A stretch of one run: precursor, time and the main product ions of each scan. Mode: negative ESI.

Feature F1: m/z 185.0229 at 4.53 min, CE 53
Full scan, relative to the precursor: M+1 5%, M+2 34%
strong (>30%): 68.9959 142.8980 150.3579 71.4753
medium (5-30%): 63.4869 77.3223 53.3452

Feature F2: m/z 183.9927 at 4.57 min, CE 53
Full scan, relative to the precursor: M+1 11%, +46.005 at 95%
strong (>30%): 68.9958 69.9993
medium (5-30%): 113.9902 112.9871

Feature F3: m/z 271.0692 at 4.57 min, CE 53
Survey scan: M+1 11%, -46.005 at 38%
strong (>30%): 92.0263 135.0326 91.9910 65.0145
medium (5-30%): 66.0099 236.0350 170.2068

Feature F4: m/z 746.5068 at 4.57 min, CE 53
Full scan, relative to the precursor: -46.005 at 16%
strong (>30%): 78.9594
medium (5-30%): 746.5115 279.2333 203.9756 133.9797 465.3016 432.6901 280.1606 543.2081 108.9444

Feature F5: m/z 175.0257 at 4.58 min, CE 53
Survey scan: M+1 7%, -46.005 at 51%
strong (>30%): 91.9930 87.0096 91.9874 63.8990

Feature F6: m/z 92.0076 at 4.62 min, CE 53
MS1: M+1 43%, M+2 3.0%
strong (>30%): 61.1729 56.4661 70.3069

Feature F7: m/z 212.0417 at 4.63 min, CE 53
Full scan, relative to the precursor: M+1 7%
strong (>30%): 61.9883

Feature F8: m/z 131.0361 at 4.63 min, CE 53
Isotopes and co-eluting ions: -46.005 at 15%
strong (>30%): 86.9408 58.7605 69.2766 50.7358 52.5886 51.4277

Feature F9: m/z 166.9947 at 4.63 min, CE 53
strong (>30%): 68.9959
medium (5-30%): 91.9903 158.1915 73.0673

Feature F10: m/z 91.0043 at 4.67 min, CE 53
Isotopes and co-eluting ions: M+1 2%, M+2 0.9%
strong (>30%): 51.7157 53.6036 58.6703 74.2250

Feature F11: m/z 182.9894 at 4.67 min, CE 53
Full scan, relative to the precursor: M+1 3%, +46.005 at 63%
strong (>30%): 68.9958
medium (5-30%): 112.9871

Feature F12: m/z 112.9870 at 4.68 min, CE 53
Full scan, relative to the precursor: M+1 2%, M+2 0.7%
strong (>30%): 68.9958

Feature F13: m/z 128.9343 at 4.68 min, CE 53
strong (>30%): 84.9436
medium (5-30%): 74.1099 62.0050 82.9290 69.4946 50.3339 59.8573 74.4133

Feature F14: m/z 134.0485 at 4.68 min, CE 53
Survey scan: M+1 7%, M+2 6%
strong (>30%): 134.0486 107.0377
medium (5-30%): 92.0264 65.0148 125.9852 91.9890

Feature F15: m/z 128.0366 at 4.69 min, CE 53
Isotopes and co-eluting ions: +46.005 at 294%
strong (>30%): 128.0369 91.9909 68.9907 57.9542

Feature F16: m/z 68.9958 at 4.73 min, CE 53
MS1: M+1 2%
strong (>30%): 59.0386

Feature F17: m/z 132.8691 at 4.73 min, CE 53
strong (>30%): 68.9958 132.8692
medium (5-30%): 112.9869 91.9885 115.0053 91.9943

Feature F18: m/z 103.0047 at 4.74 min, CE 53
strong (>30%): 59.0139 91.9916
medium (5-30%): 61.9885 76.9616

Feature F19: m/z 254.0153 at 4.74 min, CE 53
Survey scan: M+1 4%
strong (>30%): 61.9883
medium (5-30%): 147.8461 68.9157 144.0461

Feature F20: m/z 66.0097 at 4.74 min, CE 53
strong (>30%): 66.0098

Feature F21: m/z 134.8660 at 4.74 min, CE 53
strong (>30%): 92.0263 65.0146
medium (5-30%): 66.0098 134.8668

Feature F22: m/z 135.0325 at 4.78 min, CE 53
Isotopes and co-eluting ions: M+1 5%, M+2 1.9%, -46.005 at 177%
strong (>30%): 92.0263 135.0327 65.0145
medium (5-30%): 66.0098
weak (<5%): 89.0252 106.0300

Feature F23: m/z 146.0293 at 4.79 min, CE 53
strong (>30%): 91.9905 124.2276 87.3107 64.0346 54.1273 66.2773 52.5297

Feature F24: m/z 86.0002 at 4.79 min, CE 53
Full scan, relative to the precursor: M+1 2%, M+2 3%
strong (>30%): 86.0002
weak (<5%): 61.1574 54.4414 69.1767 55.7629 57.0914

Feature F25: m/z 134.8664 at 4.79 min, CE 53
strong (>30%): 92.0262 65.0146
medium (5-30%): 134.8668 66.0098 89.0252

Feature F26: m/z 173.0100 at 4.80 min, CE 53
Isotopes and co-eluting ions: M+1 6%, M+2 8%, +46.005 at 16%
strong (>30%): 91.9911 143.0000 128.9428 67.9007 51.0298

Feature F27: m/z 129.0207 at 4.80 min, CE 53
strong (>30%): 84.9439
medium (5-30%): 62.1939 56.1532 63.9936 50.8798

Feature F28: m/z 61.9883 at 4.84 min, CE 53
strong (>30%): 61.9883

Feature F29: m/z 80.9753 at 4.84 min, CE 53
strong (>30%): 59.8480 74.6660 69.7797 67.4352

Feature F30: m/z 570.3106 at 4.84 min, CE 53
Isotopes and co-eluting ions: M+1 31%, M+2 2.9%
strong (>30%): 79.9577 124.0088
medium (5-30%): 570.3115
weak (<5%): 91.9889

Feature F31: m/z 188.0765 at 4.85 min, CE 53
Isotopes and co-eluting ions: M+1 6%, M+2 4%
strong (>30%): 91.9893 58.0296 59.0332 155.8333

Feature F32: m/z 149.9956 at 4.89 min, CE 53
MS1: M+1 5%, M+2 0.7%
strong (>30%): 91.9904 149.9961 106.0060
medium (5-30%): 122.0008 115.0380

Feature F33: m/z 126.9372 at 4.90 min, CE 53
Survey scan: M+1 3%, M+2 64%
strong (>30%): 82.9466
medium (5-30%): 91.9887 98.9572 52.9796

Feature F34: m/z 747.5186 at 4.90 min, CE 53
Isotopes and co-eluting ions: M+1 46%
strong (>30%): 78.9593
medium (5-30%): 747.5275 281.2491 91.9915 255.2319 539.5059
weak (<5%): 88.0885

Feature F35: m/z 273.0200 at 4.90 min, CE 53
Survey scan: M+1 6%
strong (>30%): 68.9959 89.0252
medium (5-30%): 91.9900 112.9868 95.9265 109.8591

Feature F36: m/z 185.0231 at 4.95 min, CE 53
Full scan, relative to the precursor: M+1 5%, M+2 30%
strong (>30%): 68.9960
medium (5-30%): 96.9610 154.7231 104.1897

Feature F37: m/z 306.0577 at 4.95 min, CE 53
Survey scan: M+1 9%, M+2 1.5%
strong (>30%): 61.9883

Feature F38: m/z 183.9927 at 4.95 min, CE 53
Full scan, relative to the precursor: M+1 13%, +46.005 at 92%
strong (>30%): 68.9958 69.9991
medium (5-30%): 113.9901 112.9871

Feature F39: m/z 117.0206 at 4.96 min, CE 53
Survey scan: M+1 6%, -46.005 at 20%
strong (>30%): 73.0297
medium (5-30%): 117.0206 99.9270 91.9887 99.0098

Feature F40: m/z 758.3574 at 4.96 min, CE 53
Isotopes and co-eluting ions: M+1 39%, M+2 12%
strong (>30%): 79.9576 514.2844
medium (5-30%): 80.9655 106.9819

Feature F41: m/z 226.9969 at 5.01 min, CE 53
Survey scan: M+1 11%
strong (>30%): 112.9896 71.0140 59.0138 99.0097 111.0105 195.0877

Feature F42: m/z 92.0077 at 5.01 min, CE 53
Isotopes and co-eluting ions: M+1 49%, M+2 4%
strong (>30%): 58.9108 69.9649

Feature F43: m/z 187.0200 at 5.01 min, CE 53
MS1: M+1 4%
strong (>30%): 58.0298 108.0215 125.0734 151.0271 145.0633 136.9900

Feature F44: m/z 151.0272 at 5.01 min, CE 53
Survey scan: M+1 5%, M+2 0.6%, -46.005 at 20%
strong (>30%): 109.0249 91.9915 108.0217
medium (5-30%): 67.0020 86.0619 91.8807 96.8670

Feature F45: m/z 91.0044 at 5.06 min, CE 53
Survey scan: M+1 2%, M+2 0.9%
strong (>30%): 84.8890 83.9719 64.4290

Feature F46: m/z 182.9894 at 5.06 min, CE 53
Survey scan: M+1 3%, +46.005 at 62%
strong (>30%): 68.9959
medium (5-30%): 112.9871

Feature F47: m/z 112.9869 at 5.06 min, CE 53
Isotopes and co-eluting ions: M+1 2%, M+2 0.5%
strong (>30%): 68.9959
weak (<5%): 112.9872

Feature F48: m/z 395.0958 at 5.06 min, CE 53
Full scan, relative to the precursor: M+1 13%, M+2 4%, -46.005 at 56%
strong (>30%): 151.0273 108.0216
medium (5-30%): 65.9985 126.0325

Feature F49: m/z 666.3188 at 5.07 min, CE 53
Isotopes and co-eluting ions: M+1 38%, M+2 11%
strong (>30%): 79.9577 514.2846
medium (5-30%): 80.9656 106.9821 124.0088

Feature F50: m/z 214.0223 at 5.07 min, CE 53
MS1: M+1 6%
strong (>30%): 61.9883
medium (5-30%): 151.0279 108.0221 91.9920

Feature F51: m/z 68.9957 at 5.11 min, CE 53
strong (>30%): 69.0094

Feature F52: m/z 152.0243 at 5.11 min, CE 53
strong (>30%): 109.0251 108.0216
medium (5-30%): 65.9986 109.0185 67.0020 91.9938 127.0358 91.9880

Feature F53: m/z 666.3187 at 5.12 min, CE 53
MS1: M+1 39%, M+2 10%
strong (>30%): 79.9577 515.2877
medium (5-30%): 80.9656 514.2850 106.9822
weak (<5%): 124.0087

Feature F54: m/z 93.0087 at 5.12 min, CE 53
strong (>30%): 93.0102 65.0146 64.0068 65.9985

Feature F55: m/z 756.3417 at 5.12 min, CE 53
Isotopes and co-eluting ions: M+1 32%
strong (>30%): 79.9577 512.2686
medium (5-30%): 80.9655 106.9821
weak (<5%): 124.0086

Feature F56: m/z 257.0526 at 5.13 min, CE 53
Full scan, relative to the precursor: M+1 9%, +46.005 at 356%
strong (>30%): 151.0273 108.0215 91.9899
medium (5-30%): 105.0199 191.9577 91.9950 75.0083 69.0387

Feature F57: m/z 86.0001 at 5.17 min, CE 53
strong (>30%): 86.0001
medium (5-30%): 80.8562 70.5665 70.7324

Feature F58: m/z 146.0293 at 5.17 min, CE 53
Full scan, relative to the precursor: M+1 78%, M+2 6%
strong (>30%): 97.1375 90.9658 91.9932 139.7479 92.5935 61.3849 134.7815 53.4707

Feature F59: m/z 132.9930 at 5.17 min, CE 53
strong (>30%): 68.9958
medium (5-30%): 112.9874 91.9893 85.9634 107.9242

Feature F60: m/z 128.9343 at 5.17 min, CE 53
strong (>30%): 84.9435 91.9928 85.0300
medium (5-30%): 87.0867

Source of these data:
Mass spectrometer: Thermo Q Exactive Orbitrap
Run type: pooled QC
Run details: material: Duodenum; treatment group: Quality Control; chromatography: HILIC; Merck SeQuant ZIC-HILIC (150 x 2.1 mm, 5 µm); sample source: Quality Control
Project: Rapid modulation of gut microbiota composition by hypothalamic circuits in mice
